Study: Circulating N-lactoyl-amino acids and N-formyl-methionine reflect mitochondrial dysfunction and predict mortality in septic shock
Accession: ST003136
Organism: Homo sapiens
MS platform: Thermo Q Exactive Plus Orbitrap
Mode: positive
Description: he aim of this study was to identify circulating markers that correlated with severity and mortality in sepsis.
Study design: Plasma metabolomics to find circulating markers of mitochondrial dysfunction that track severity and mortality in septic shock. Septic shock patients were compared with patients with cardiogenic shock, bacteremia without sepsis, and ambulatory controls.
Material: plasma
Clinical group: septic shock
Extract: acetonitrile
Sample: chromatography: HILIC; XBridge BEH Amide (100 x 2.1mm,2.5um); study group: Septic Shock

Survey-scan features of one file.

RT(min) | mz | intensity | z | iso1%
6.22 | 272.007 | 6.8e5 | - | -
6.22 | 978.004 | 6.1e5 | - | -
6.22 | 720.517 | 5.5e5 | - | -
6.22 | 949.484 | 4.5e5 | - | -
6.22 | 227.000 | 4.5e5 | - | -
6.22 | 824.971 | 3.7e5 | - | -
6.22 | 212.972 | 2.9e5 | - | -
6.22 | 664.997 | 2.8e5 | - | -
6.22 | 821.420 | 2.7e5 | - | -
6.22 | 360.947 | 2.4e5 | - | -
6.22 | 250.956 | 2.1e5 | - | -
6.22 | 870.938 | 2.1e5 | - | -
6.22 | 449.982 | 1.6e5 | - | -
6.24 | 615.912 | 1.0e6 | - | -
6.24 | 439.925 | 4.5e5 | - | -
6.24 | 564.909 | 3.4e5 | - | -
6.24 | 739.418 | 3.3e5 | - | -
6.24 | 481.916 | 3.2e5 | - | -
6.24 | 722.943 | 2.9e5 | - | -
6.25 | 438.916 | 1.1e6 | - | -
6.25 | 586.891 | 9.4e5 | - | -
6.25 | 504.888 | 8.9e5 | - | -
6.25 | 520.920 | 8.7e5 | - | -
6.25 | 627.892 | 5.9e5 | - | -
6.25 | 460.924 | 5.7e5 | - | -
6.25 | 545.889 | 4.4e5 | - | -
6.25 | 542.927 | 4.1e5 | - | -
6.25 | 378.921 | 3.7e5 | - | -
6.25 | 106.972 | 3.4e5 | - | -
6.25 | 482.907 | 3.2e5 | - | -
6.25 | 399.927 | 3.2e5 | - | -
6.25 | 451.906 | 2.7e5 | - | -
6.25 | 156.042 | 2.3e5 | - | -
6.25 | 146.926 | 1.5e5 | - | -
6.27 | 109.063 | 1.4e6 | - | -
6.27 | 318.900 | 1.2e6 | - | -
6.27 | 422.885 | 1.0e6 | - | -
6.27 | 140.068 | 8.9e5 | - | -
6.27 | 200.176 | 8.5e5 | - | -
6.27 | 340.882 | 8.5e5 | - | -
6.27 | 296.918 | 8.0e5 | - | -
6.27 | 446.846 | 6.4e5 | - | -
6.27 | 400.903 | 5.6e5 | - | -
6.27 | 166.084 | 5.2e5 | - | -
6.27 | 402.883 | 4.6e5 | - | -
6.27 | 266.109 | 3.7e5 | - | -
6.27 | 380.900 | 3.2e5 | - | -
6.27 | 208.939 | 3.0e5 | - | -
6.27 | 121.040 | 2.9e5 | - | -
6.27 | 106.086 | 2.7e5 | - | -
6.27 | 78.956 | 2.4e5 | - | -
6.27 | 81.045 | 2.3e5 | - | -
6.27 | 252.929 | 2.1e5 | - | -
6.27 | 212.936 | 1.9e5 | - | -
6.27 | 329.083 | 1.7e5 | - | -
6.29 | 102.091 | 1.5e6 | - | -
6.29 | 162.113 | 1.2e6 | - | -
6.29 | 225.035 | 1.1e6 | - | -
6.29 | 171.169 | 8.8e5 | - | -
6.29 | 285.056 | 6.5e5 | - | -
6.29 | 306.155 | 6.0e5 | - | -
6.29 | 370.999 | 2.5e5 | - | -
6.29 | 173.129 | 2.3e5 | - | -
6.29 | 218.125 | 2.0e5 | - | -
6.29 | 276.144 | 1.8e5 | - | -
6.29 | 136.048 | 1.7e5 | - | -
6.29 | 392.981 | 1.3e5 | - | -
6.29 | 334.118 | 8.3e4 | - | -
6.31 | 381.079 | 1.5e6 | - | -
6.31 | 244.079 | 1.2e6 | - | -
6.31 | 539.095 | 6.8e5 | - | -
6.31 | 463.016 | 6.7e5 | 1 | 20
6.31 | 486.977 | 6.0e5 | 1 | 19
6.31 | 561.077 | 4.6e5 | - | -
6.31 | 151.048 | 3.0e5 | - | -
6.31 | 503.009 | 2.7e5 | - | -
6.31 | 568.980 | 2.0e5 | - | -
6.31 | 545.019 | 1.9e5 | - | -
6.31 | 570.960 | 1.9e5 | - | -
6.31 | 548.978 | 1.7e5 | - | -
6.31 | 171.090 | 1.7e5 | - | -
6.31 | 179.056 | 1.3e5 | - | -
6.31 | 325.113 | 1.2e5 | - | -
6.31 | 126.103 | 9.9e4 | - | -
6.33 | 673.091 | 1.2e6 | 1 | 52
6.33 | 421.006 | 1.2e6 | 1 | 24
6.33 | 443.014 | 8.1e5 | - | -
6.33 | 695.073 | 7.9e5 | 1 | 59
6.33 | 464.996 | 7.1e5 | 1 | 24
6.33 | 717.055 | 4.9e5 | 1 | 58
6.33 | 441.034 | 4.1e5 | - | -
6.33 | 739.036 | 3.5e5 | 1 | 46
6.33 | 222.080 | 3.5e5 | - | -
6.33 | 162.076 | 3.0e5 | - | -
6.33 | 288.119 | 2.6e5 | - | -
6.33 | 285.069 | 1.8e5 | - | -
6.33 | 152.032 | 1.7e5 | - | -
6.33 | 176.067 | 1.7e5 | - | -
6.33 | 261.145 | 1.5e5 | - | -
6.33 | 78.765 | 1.4e5 | - | -
